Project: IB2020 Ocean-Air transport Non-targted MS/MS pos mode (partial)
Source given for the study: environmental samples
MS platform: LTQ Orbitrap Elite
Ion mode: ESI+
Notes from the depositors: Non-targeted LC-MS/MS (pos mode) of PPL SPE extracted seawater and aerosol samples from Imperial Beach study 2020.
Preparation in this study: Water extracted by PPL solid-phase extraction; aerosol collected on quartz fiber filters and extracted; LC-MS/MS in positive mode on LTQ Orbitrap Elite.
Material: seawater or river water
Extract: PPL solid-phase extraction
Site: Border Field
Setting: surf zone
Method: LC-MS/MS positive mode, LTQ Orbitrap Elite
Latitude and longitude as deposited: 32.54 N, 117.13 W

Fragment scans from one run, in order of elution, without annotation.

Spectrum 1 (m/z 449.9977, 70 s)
[(59.060, 20), (171.075, 3), (188.069, 6), (193.055, 3), (195.034, 3), (220.041, 3), (221.050, 61), (264.031, 8), (265.039, 100), (358.090, 4), (386.086, 4), (386.125, 4), (404.099, 5), (406.152, 3), (414.081, 4), (432.090, 6), (432.137, 13), (449.999, 21)]

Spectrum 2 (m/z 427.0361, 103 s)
[(212.056, 3), (213.087, 3), (239.103, 2), (241.118, 3), (244.081, 4), (253.119, 2), (257.075, 3), (269.112, 77), (271.128, 31), (283.127, 4), (285.108, 5), (299.123, 12), (300.131, 6), (363.120, 3), (381.130, 4), (391.114, 4), (409.122, 6), (427.035, 100)]

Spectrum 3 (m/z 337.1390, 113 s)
[(234.113, 1), (263.103, 1), (273.123, 1), (274.105, 1), (275.140, 2), (277.117, 2), (291.105, 3), (291.130, 3), (293.150, 1), (301.082, 2), (301.118, 2), (302.103, 1), (309.109, 1), (319.093, 6), (319.129, 20), (320.077, 1), (320.114, 3), (337.140, 100)]

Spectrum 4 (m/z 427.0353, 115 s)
[(212.055, 4), (213.086, 4), (241.118, 4), (244.081, 5), (257.077, 3), (269.112, 76), (271.128, 30), (283.128, 3), (285.108, 4), (299.123, 12), (300.131, 5), (335.122, 3), (363.122, 5), (381.129, 5), (391.110, 7), (409.121, 11), (409.160, 4), (427.035, 100)]

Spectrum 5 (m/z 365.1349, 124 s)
[(267.177, 17), (273.075, 3), (301.114, 5), (303.132, 4), (304.117, 2), (305.111, 5), (319.090, 4), (319.127, 11), (320.112, 3), (321.142, 5), (329.072, 3), (329.110, 6), (337.137, 4), (347.085, 6), (347.121, 31), (347.158, 6), (348.102, 4), (365.131, 100)]

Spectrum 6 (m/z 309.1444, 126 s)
[(223.107, 8), (246.112, 2), (247.108, 2), (247.144, 2), (248.128, 2), (249.125, 2), (263.105, 4), (263.140, 3), (264.123, 2), (265.116, 2), (265.155, 1), (273.124, 2), (274.105, 1), (291.099, 9), (291.134, 16), (292.082, 1), (292.118, 3), (309.145, 100)]

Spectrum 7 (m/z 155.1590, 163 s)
[(91.054, 17), (92.060, 27), (93.066, 1), (109.064, 1), (121.098, 74), (155.159, 100)]

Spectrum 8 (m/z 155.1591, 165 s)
[(91.054, 16), (92.060, 28), (93.066, 1), (121.098, 75), (155.159, 100)]

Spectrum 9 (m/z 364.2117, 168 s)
[(300.087, 1), (300.123, 2), (302.137, 1), (304.120, 1), (318.098, 2), (318.135, 3), (319.129, 1), (320.153, 1), (328.119, 1), (336.107, 1), (336.145, 1), (346.092, 2), (346.130, 6), (346.174, 2), (346.201, 1), (347.122, 1), (347.159, 1), (364.210, 100)]

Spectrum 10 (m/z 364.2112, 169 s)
[(276.085, 1), (300.088, 1), (300.123, 1), (304.121, 1), (318.097, 1), (318.135, 2), (319.129, 1), (328.118, 1), (328.153, 1), (332.184, 1), (336.111, 1), (336.146, 1), (346.092, 2), (346.130, 5), (346.172, 2), (347.122, 1), (347.159, 1), (364.210, 100)]

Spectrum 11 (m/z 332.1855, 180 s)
[(268.096, 1), (286.108, 2), (286.145, 1), (287.137, 1), (304.114, 1), (304.156, 1), (314.102, 2), (314.142, 2), (314.176, 1), (315.097, 1), (315.132, 1), (332.183, 100)]

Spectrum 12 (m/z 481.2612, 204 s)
[(141.053, 3), (189.089, 3), (311.125, 4), (357.131, 5), (371.146, 3), (399.143, 3), (403.142, 4), (417.118, 4), (417.162, 6), (418.149, 3), (419.130, 4), (419.172, 4), (427.146, 4), (435.134, 5), (445.160, 9), (463.121, 6), (463.169, 17), (481.256, 100)]

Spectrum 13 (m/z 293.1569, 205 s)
[(105.033, 3), (127.131, 1), (153.110, 2), (171.120, 85), (172.124, 6), (275.146, 5), (276.123, 1), (293.156, 100)]

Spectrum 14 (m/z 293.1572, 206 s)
[(85.084, 1), (105.033, 4), (127.130, 2), (153.110, 2), (171.120, 89), (172.124, 6), (275.146, 5), (293.157, 100)]

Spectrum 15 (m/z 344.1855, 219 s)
[(148.112, 21), (158.072, 5), (159.080, 2), (160.088, 1), (200.973, 1), (204.077, 4), (216.967, 1), (238.988, 1), (266.983, 1), (284.994, 8), (344.185, 100)]

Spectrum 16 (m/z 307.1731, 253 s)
[(85.084, 1), (105.033, 1), (153.110, 1), (185.136, 100), (186.139, 8), (275.146, 1), (307.172, 74)]

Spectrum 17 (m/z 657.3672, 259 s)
[(53.943, 6), (96.043, 6), (108.976, 7), (118.957, 7), (130.032, 6), (131.925, 6), (161.920, 7), (182.050, 7), (185.033, 6), (185.095, 6), (207.213, 6), (208.096, 6), (349.741, 8), (352.226, 8), (657.370, 100)]

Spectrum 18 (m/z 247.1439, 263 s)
[(147.055, 3), (159.117, 2), (174.091, 5), (174.127, 4), (176.107, 2), (187.111, 3), (188.107, 2), (200.094, 3), (201.125, 2), (202.088, 3), (202.122, 100), (204.138, 4), (212.107, 10), (218.105, 5), (219.151, 2), (229.135, 5), (230.117, 47), (247.145, 94)]

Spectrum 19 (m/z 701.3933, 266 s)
[(59.896, 9), (62.043, 6), (62.046, 6), (63.891, 7), (63.935, 6), (63.989, 7), (70.952, 6), (133.985, 7), (136.077, 5), (163.844, 5), (230.117, 6), (232.805, 7), (282.048, 6), (352.410, 7), (468.839, 6), (602.889, 7), (664.752, 6), (701.396, 100)]

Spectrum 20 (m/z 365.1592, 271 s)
[(217.122, 6), (231.101, 6), (245.116, 7), (255.138, 9), (259.132, 10), (273.111, 8), (273.148, 10), (283.131, 11), (287.126, 10), (301.106, 8), (301.142, 25), (305.139, 8), (319.118, 8), (319.153, 22), (329.137, 16), (347.111, 8), (347.148, 32), (365.154, 100)]

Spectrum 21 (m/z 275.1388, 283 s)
[(93.069, 2), (108.080, 2), (110.060, 2), (136.075, 27), (140.070, 1), (152.070, 13), (187.111, 2), (201.127, 2), (215.105, 3), (215.142, 1), (229.121, 5), (230.117, 2), (233.118, 1), (247.145, 7), (257.128, 4), (257.155, 2), (258.112, 6), (275.140, 100)]

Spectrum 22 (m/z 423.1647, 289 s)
[(231.102, 31), (285.149, 32), (299.128, 39), (313.144, 43), (315.159, 28), (317.140, 34), (331.150, 39), (341.139, 48), (345.135, 30), (359.150, 58), (361.163, 29), (363.144, 36), (377.161, 73), (379.174, 28), (387.141, 49), (387.185, 51), (405.150, 82), (405.207, 100)]

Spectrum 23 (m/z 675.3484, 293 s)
[(176.106, 23), (177.110, 2), (184.074, 1), (206.116, 2), (216.102, 1), (234.112, 3), (293.149, 1), (601.346, 24), (602.349, 8), (675.346, 100)]

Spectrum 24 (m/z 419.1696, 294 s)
[(164.070, 8), (229.085, 6), (267.136, 5), (295.134, 4), (309.146, 6), (313.142, 6), (327.157, 7), (337.141, 6), (341.138, 5), (355.152, 12), (357.166, 6), (359.148, 6), (373.164, 12), (375.178, 5), (383.147, 7), (401.158, 16), (401.197, 5), (419.165, 100)]

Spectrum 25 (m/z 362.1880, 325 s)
[(286.926, 2), (362.187, 100)]

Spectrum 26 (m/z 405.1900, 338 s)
[(281.154, 5), (299.130, 6), (299.160, 6), (313.142, 5), (313.179, 6), (323.163, 8), (327.158, 6), (341.137, 5), (341.173, 15), (343.152, 5), (345.169, 7), (359.149, 8), (359.184, 11), (361.160, 10), (369.168, 9), (387.138, 11), (387.179, 21), (405.192, 100)]

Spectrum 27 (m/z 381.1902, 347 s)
[(121.100, 35), (131.070, 100), (165.090, 92), (193.122, 61), (217.122, 56), (219.100, 39), (221.152, 54), (235.132, 69), (257.153, 39), (275.163, 40), (285.147, 44), (299.162, 50), (303.157, 79), (317.173, 93), (335.189, 65), (345.167, 62), (363.143, 43), (363.181, 75)]

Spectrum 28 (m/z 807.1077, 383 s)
[(491.126, 9), (517.139, 11), (533.135, 4), (545.171, 10), (563.186, 20), (565.159, 6), (589.162, 8), (593.160, 6), (607.172, 73), (608.176, 18), (637.182, 52), (638.184, 13), (651.160, 11), (652.153, 4), (661.045, 14), (679.194, 10), (680.196, 5), (807.104, 100)]

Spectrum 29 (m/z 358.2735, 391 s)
[(88.939, 1), (172.170, 1), (268.298, 1), (284.695, 1), (294.156, 1), (298.147, 1), (312.162, 1), (312.197, 1), (314.178, 1), (316.195, 1), (338.989, 1), (340.116, 1), (340.155, 2), (340.193, 2), (354.313, 1), (358.272, 100)]

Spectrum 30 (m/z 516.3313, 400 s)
[(109.064, 1), (125.878, 1), (127.133, 1), (137.096, 1), (151.875, 1), (177.091, 1), (195.101, 1), (218.136, 1), (231.136, 1), (264.159, 1), (266.174, 20), (304.227, 1), (336.236, 1), (416.279, 3), (480.309, 2), (498.319, 44), (503.998, 1), (516.326, 100)]

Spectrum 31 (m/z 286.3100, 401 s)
[(194.049, 3), (240.142, 1), (243.134, 1), (244.138, 1), (248.093, 1), (250.111, 10), (258.153, 1), (268.140, 2), (268.176, 1), (283.052, 1), (286.309, 100)]

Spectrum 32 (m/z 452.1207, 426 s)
[(54.049, 1), (107.914, 1), (138.127, 44), (141.851, 1), (142.122, 1), (149.994, 1), (200.142, 2), (288.231, 7), (289.240, 2), (290.246, 20), (321.233, 1), (324.208, 6), (333.097, 1), (416.138, 6), (416.215, 1), (419.323, 1), (434.199, 2), (452.118, 100)]

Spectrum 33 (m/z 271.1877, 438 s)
[(211.147, 1), (225.163, 1), (240.231, 12), (253.158, 1), (254.247, 2), (271.187, 100)]

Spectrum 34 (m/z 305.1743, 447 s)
[(151.075, 4), (161.095, 4), (189.126, 4), (203.106, 4), (207.137, 4), (227.142, 7), (231.101, 4), (231.137, 4), (241.157, 6), (245.115, 4), (245.152, 8), (247.131, 6), (259.129, 4), (259.168, 11), (269.152, 5), (287.163, 21), (287.198, 3), (305.178, 100)]

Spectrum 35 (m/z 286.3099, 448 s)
[(206.155, 1), (226.130, 1), (240.145, 1), (241.235, 1), (244.141, 1), (268.141, 1), (268.300, 1), (286.309, 100)]

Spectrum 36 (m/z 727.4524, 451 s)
[(83.975, 1), (99.965, 1), (119.028, 1), (132.089, 1), (135.946, 1), (154.940, 1), (184.074, 2), (212.164, 1), (274.960, 1), (293.298, 1), (384.253, 1), (486.482, 1), (612.255, 1), (691.431, 4), (692.422, 2), (709.439, 14), (710.439, 7), (727.449, 100)]

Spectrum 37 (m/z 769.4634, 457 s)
[(57.951, 2), (177.117, 2), (177.979, 2), (262.048, 2), (287.996, 2), (341.794, 2), (445.005, 2), (494.916, 2), (659.216, 2), (691.421, 5), (692.418, 5), (709.439, 22), (710.441, 19), (736.732, 2), (741.219, 2), (751.450, 2), (752.438, 3), (769.460, 100)]

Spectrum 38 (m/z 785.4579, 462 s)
[(76.905, 1), (109.056, 1), (162.820, 1), (184.072, 2), (550.234, 1), (671.393, 3), (672.400, 3), (689.411, 8), (690.409, 6), (707.423, 21), (708.426, 16), (725.434, 58), (726.437, 45), (743.431, 2), (750.420, 2), (767.447, 9), (768.446, 9), (785.455, 100)]

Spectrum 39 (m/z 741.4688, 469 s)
[(72.924, 1), (94.920, 1), (188.066, 1), (248.202, 2), (261.304, 1), (308.223, 3), (348.878, 1), (503.420, 1), (528.328, 4), (618.146, 1), (646.422, 1), (664.437, 6), (681.444, 15), (682.448, 39), (683.454, 5), (723.450, 3), (724.460, 7), (741.465, 100)]

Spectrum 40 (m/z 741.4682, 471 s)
[(68.924, 1), (183.057, 1), (209.105, 1), (304.783, 1), (320.150, 1), (396.147, 1), (453.218, 1), (524.475, 1), (528.331, 3), (663.433, 3), (664.422, 1), (681.444, 16), (682.449, 7), (683.074, 1), (712.823, 1), (723.435, 1), (724.435, 1), (741.465, 100)]

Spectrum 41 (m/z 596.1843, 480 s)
[(62.060, 10), (95.085, 4), (109.101, 3), (113.095, 5), (123.116, 3), (155.010, 11), (173.020, 4), (216.062, 6), (217.194, 13), (235.205, 26), (271.226, 9), (278.246, 8), (296.257, 4), (309.241, 100), (310.245, 18), (327.252, 24), (328.255, 5), (455.163, 5)]

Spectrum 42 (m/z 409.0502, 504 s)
[(109.100, 41), (119.084, 44), (147.116, 40), (149.095, 48), (157.099, 39), (175.110, 42), (183.116, 41), (185.132, 41), (203.104, 40), (229.120, 42), (237.124, 47), (349.174, 56), (363.227, 52), (373.134, 88), (373.200, 100), (391.185, 80), (391.224, 41), (391.264, 96)]

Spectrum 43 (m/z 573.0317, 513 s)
[(84.017, 4), (95.085, 4), (124.999, 80), (145.178, 4), (149.096, 6), (169.025, 100), (187.065, 5), (207.100, 4), (245.034, 11), (247.030, 6), (267.003, 22), (270.044, 5), (289.217, 4), (342.730, 5), (343.011, 15), (393.274, 4), (416.025, 4), (457.046, 8)]

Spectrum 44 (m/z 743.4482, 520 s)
[(69.950, 6), (152.837, 6), (158.084, 6), (163.111, 6), (173.097, 6), (173.133, 6), (184.073, 16), (198.159, 6), (205.122, 6), (270.310, 8), (285.184, 9), (302.006, 6), (315.195, 9), (441.667, 6), (466.533, 6), (707.416, 9), (725.425, 17), (743.453, 100)]

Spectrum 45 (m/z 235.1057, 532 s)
[(111.053, 23), (151.039, 55), (152.042, 3), (235.106, 100)]

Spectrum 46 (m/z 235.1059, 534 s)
[(111.053, 17), (151.038, 45), (152.042, 1), (235.105, 100)]

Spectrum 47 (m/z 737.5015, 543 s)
[(184.072, 2), (737.499, 100)]

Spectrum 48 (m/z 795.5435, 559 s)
[(104.106, 1), (132.101, 1), (154.141, 1), (184.072, 2), (795.540, 100)]

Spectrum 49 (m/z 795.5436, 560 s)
[(104.107, 1), (184.072, 2), (795.540, 100)]

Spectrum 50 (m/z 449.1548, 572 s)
[(109.100, 2), (121.100, 3), (133.100, 2), (136.999, 3), (145.100, 3), (155.009, 5), (243.045, 3), (257.061, 3), (313.272, 4), (383.096, 4), (385.109, 3), (403.122, 16), (408.126, 15), (421.133, 78), (426.138, 100), (431.251, 3), (444.149, 86), (449.155, 25)]

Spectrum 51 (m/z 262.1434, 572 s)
[(242.072, 1), (247.110, 1), (262.143, 100)]

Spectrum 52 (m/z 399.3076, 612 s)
[(142.938, 2), (399.307, 100)]

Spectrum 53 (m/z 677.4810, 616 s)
[(89.059, 1), (109.101, 1), (115.086, 1), (124.999, 2), (169.025, 1), (184.073, 18), (677.478, 100)]

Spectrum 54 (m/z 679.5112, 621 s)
[(81.069, 4), (86.096, 7), (109.100, 6), (144.158, 4), (147.115, 3), (179.145, 3), (184.072, 100), (185.076, 20), (199.180, 11), (207.136, 3), (227.174, 47), (247.170, 3), (295.236, 6), (340.257, 61), (425.343, 8), (453.341, 21), (538.513, 16), (560.512, 3)]

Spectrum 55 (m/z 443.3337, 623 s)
[(443.208, 11), (443.332, 100)]

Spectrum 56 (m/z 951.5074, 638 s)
[(52.012, 5), (88.049, 6), (93.069, 5), (94.909, 5), (147.860, 5), (184.072, 11), (285.267, 5), (347.094, 24), (365.104, 10), (405.135, 82), (515.261, 64), (639.515, 5), (655.694, 5), (677.311, 100), (789.434, 7), (800.691, 5), (924.724, 5), (951.499, 62)]

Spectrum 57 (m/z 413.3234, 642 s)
[(413.128, 11), (413.181, 16), (413.322, 100)]

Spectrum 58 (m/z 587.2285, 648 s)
[(97.857, 3), (149.958, 2), (159.200, 3), (192.968, 3), (198.968, 3), (199.773, 3), (212.135, 3), (321.965, 3), (330.733, 4), (441.527, 3), (478.919, 3), (482.202, 3), (483.217, 11), (511.212, 18), (527.204, 21), (543.237, 20), (587.227, 100)]

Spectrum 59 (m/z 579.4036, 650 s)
[(95.085, 24), (109.101, 27), (121.100, 23), (129.054, 23), (133.100, 36), (135.116, 26), (147.117, 29), (159.117, 26), (173.132, 26), (185.132, 21), (211.147, 22), (213.162, 30), (215.179, 28), (231.174, 28), (239.178, 26), (257.188, 29), (487.355, 39), (579.405, 100)]

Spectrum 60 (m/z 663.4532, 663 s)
[(68.053, 9), (101.901, 9), (107.874, 8), (139.969, 8), (152.849, 9), (173.810, 9), (176.969, 9), (208.023, 10), (256.758, 9), (258.852, 10), (276.145, 9), (335.857, 14), (338.922, 9), (413.775, 9), (441.039, 8), (490.748, 9), (663.458, 100)]

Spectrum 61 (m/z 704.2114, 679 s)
[(73.902, 33), (75.082, 35), (90.869, 34), (116.121, 30), (160.003, 30), (179.184, 31), (180.200, 32), (184.072, 100), (212.127, 60), (247.266, 32), (345.131, 34), (354.197, 34), (446.340, 40), (456.363, 40), (461.754, 39), (475.209, 30), (487.234, 38), (597.731, 34)]

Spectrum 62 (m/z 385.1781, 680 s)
[(383.997, 1), (384.135, 2), (384.326, 1), (385.136, 37), (385.180, 100), (385.291, 32)]

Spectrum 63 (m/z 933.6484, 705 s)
[(160.088, 1), (275.023, 1), (327.050, 1), (405.184, 1), (592.530, 1), (715.700, 1), (933.645, 100)]

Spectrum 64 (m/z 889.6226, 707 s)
[(889.618, 100), (889.765, 4), (889.836, 4)]

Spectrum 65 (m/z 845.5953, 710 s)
[(845.592, 100), (845.728, 4), (845.794, 4)]

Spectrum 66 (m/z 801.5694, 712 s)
[(801.566, 100), (801.751, 3)]

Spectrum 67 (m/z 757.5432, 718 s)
[(57.909, 6), (69.906, 5), (98.866, 6), (158.017, 6), (191.862, 6), (204.161, 6), (257.912, 6), (285.242, 18), (286.245, 19), (307.322, 6), (318.765, 6), (368.869, 6), (402.064, 6), (447.995, 6), (496.440, 6), (508.655, 6), (557.359, 6), (757.541, 100)]

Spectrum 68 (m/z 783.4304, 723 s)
[(198.975, 1), (230.994, 1), (270.985, 10), (273.179, 8), (288.996, 2), (307.225, 2), (309.278, 3), (329.026, 5), (453.282, 2), (555.219, 100), (556.223, 20), (783.426, 44)]

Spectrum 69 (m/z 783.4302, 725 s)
[(230.993, 1), (270.985, 10), (273.179, 9), (288.996, 2), (309.278, 5), (329.027, 5), (453.280, 1), (555.219, 100), (556.222, 22), (783.426, 43)]

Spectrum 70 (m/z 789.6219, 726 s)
[(81.041, 2), (156.016, 2), (165.027, 2), (183.944, 2), (192.154, 2), (209.124, 2), (220.875, 2), (234.045, 2), (285.242, 3), (310.764, 2), (325.235, 6), (351.250, 4), (518.549, 2), (553.174, 2), (561.444, 6), (562.453, 4), (563.455, 23), (789.619, 100)]

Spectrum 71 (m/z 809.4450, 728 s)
[(62.020, 2), (220.854, 2), (245.950, 2), (269.919, 2), (270.985, 14), (273.178, 6), (277.191, 3), (288.992, 3), (299.194, 8), (329.027, 9), (337.838, 2), (382.707, 2), (555.218, 100), (556.219, 2), (581.234, 49), (583.424, 2), (787.496, 2), (809.438, 64)]

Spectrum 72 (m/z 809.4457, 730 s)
[(230.993, 4), (268.966, 2), (270.984, 17), (273.180, 9), (288.996, 2), (299.193, 8), (311.256, 4), (329.028, 8), (345.170, 2), (393.427, 2), (479.301, 4), (501.780, 2), (525.369, 4), (555.218, 100), (556.225, 2), (581.235, 56), (654.475, 3), (809.440, 74)]

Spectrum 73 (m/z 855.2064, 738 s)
[(98.021, 7), (142.080, 7), (272.877, 7), (297.181, 34), (333.241, 21), (342.228, 7), (345.201, 8), (353.207, 6), (355.223, 30), (371.218, 61), (373.232, 18), (399.245, 12), (431.447, 7), (465.536, 7), (468.441, 6), (629.416, 85), (729.724, 7), (855.203, 100)]

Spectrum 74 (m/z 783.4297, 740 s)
[(198.974, 3), (255.173, 1), (270.985, 10), (273.179, 8), (285.240, 1), (286.245, 2), (288.995, 3), (311.257, 2), (325.230, 1), (329.025, 4), (393.016, 1), (469.270, 2), (470.275, 2), (533.220, 1), (555.218, 100), (556.214, 2), (616.223, 1), (783.425, 48)]
